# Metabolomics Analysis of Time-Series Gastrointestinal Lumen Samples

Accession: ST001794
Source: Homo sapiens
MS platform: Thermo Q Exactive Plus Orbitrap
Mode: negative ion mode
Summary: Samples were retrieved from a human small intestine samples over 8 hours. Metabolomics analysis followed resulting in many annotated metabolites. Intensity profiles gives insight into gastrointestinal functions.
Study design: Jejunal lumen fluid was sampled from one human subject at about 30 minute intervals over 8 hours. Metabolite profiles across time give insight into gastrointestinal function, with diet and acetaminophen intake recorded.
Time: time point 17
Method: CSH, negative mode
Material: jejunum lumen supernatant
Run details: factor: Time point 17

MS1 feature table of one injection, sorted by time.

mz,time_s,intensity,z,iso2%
287.1138,759,1.4e5,-,-
241.1054,759,1.4e5,-,-
157.0855,759,4.5e5,-,-
240.9775,759,1.8e5,-,-
131.0698,759,1.6e5,-,-
137.0259,760,2.0e5,-,-
334.1057,760,1.2e5,-,-
159.1012,760,4.7e5,-,-
266.9623,760,2.3e5,-,-
286.0353,760,1.9e5,-,-
252.9464,760,1.7e5,-,-
198.0466,760,1.6e5,-,-
370.0326,760,1.5e5,-,-
406.9235,760,1.5e5,-,-
458.9402,760,9.9e4,-,-
226.0895,761,5.4e5,-,-
213.9250,761,5.1e5,-,-
294.9861,761,4.2e5,-,-
348.9648,761,3.8e5,-,-
173.1169,761,3.7e5,-,-
312.0126,761,3.3e5,-,-
379.2674,761,3.1e5,-,-
322.0211,761,3.0e5,-,-
220.0191,761,3.0e5,-,-
334.9495,761,2.8e5,-,-
136.9896,761,2.6e5,-,-
416.9529,761,2.6e5,-,-
285.9989,761,2.1e5,-,-
369.9961,761,1.9e5,-,-
300.1256,761,1.8e5,-,-
240.1049,761,1.6e5,-,-
258.0791,761,1.5e5,-,-
305.9857,761,1.3e5,-,-
216.9330,761,1.2e5,-,-
145.0855,761,3.7e5,-,-
158.9376,761,3.3e5,-,-
134.0457,761,2.9e5,-,-
183.0318,761,2.2e5,-,-
273.9780,761,2.0e5,-,-
266.0460,761,1.5e5,-,-
186.0389,761,1.3e5,-,-
363.2562,761,8.0e4,-,-
189.1121,761,7.7e4,-,-
230.0480,762,8.7e5,-,-
155.0003,762,5.4e5,-,-
154.9459,762,5.1e5,-,-
272.0952,762,3.5e5,-,-
215.0034,762,3.5e5,-,-
202.9862,762,2.8e5,-,-
412.9655,762,2.1e5,-,-
175.0961,762,1.4e5,-,-
329.0393,762,1.3e5,-,-
168.0288,762,7.7e4,-,-
346.0655,762,6.5e5,-,-
362.9807,762,6.5e5,-,-
194.9874,762,6.2e5,-,-
262.9754,762,6.0e5,-,-
403.0197,762,5.9e5,-,-
485.0228,762,5.0e5,-,-
176.9589,762,4.8e5,-,-
321.0170,762,4.6e5,-,-
171.0261,762,4.1e5,-,-
170.0057,762,3.5e5,-,-
154.9947,762,3.1e5,-,-
430.9679,762,3.0e5,-,-
142.9946,762,2.7e5,-,-
482.9842,762,2.5e5,-,-
364.9776,762,2.4e5,-,-
226.0533,762,1.7e5,-,-
316.1032,762,8.1e5,-,-
298.1290,762,7.9e5,1,-
743.0108,762,6.7e5,-,-
446.0270,762,5.7e5,-,-
497.0006,762,5.7e5,-,-
579.0039,762,5.7e5,-,-
661.0070,762,5.5e5,-,-
675.0223,762,5.5e5,-,-
444.9838,762,5.3e5,-,-
256.0822,762,5.2e5,-,-
269.0875,762,4.7e5,-,-
317.9758,762,4.3e5,-,-
366.9923,762,3.6e5,-,-
530.9984,762,3.1e5,-,-
564.9867,762,2.9e5,-,-
284.9897,762,2.9e5,-,-
526.9867,762,2.8e5,-,-
413.0021,763,9.0e5,-,-
511.0153,763,7.3e5,-,-
495.0049,763,7.2e5,-,-
591.0232,763,6.1e5,-,-
480.9851,763,6.1e5,-,-
574.9917,763,5.5e5,-,-
398.9815,763,5.1e5,-,-
577.0075,763,5.0e5,-,-
492.9891,763,4.8e5,-,-
316.9777,763,4.5e5,-,-
562.9896,763,4.3e5,-,-
429.0122,763,2.8e5,-,-
347.0102,763,1.5e5,-,-
185.0415,763,1.2e5,-,-
116.9193,763,1.1e5,-,-
294.0773,763,1.1e5,-,-
330.9989,763,7.4e5,-,-
263.0118,763,6.5e5,-,-
410.9861,763,3.6e5,-,-
218.0053,763,2.8e5,-,-
560.9764,763,2.7e5,-,-
642.9790,763,2.3e5,-,-
248.9959,763,1.4e5,-,-
181.0081,764,3.1e5,-,-
262.0201,764,3.0e5,-,-
156.9796,764,6.9e5,-,-
344.1345,764,4.2e5,-,-
116.9329,764,2.3e5,-,-
123.9005,764,2.1e5,-,-
213.1354,764,1.6e5,-,-
121.0279,765,1.2e5,-,-
345.0509,765,1.0e5,-,-
135.0342,765,2.0e5,-,-
212.0994,765,1.5e5,-,-
393.2835,765,1.3e5,-,-
266.0113,765,9.9e4,-,-
215.0807,765,8.3e4,-,-
114.9347,766,3.5e5,-,-
144.0263,766,1.1e5,-,-
146.9644,767,7.3e5,-,-
198.8960,767,2.0e5,-,-
264.0157,767,1.3e5,-,-
214.0801,769,7.2e5,-,-
243.9523,769,1.1e5,-,-
140.9856,769,1.8e5,-,-
196.9004,769,1.5e5,-,-
279.2321,769,1.4e5,-,-
220.9910,769,1.3e5,-,-
212.0483,770,1.6e5,-,-
157.9692,770,1.9e5,-,-
522.9511,771,9.6e4,-,-
144.9741,772,2.6e5,-,-
211.2258,772,1.9e5,-,-
215.0811,772,8.8e4,-,-
276.8738,773,8.2e4,-,-
213.0891,774,1.3e5,-,-
114.9347,775,1.7e5,-,-
137.0260,775,1.5e5,-,-
213.1355,775,1.2e5,-,-
141.0088,778,9.4e4,-,-
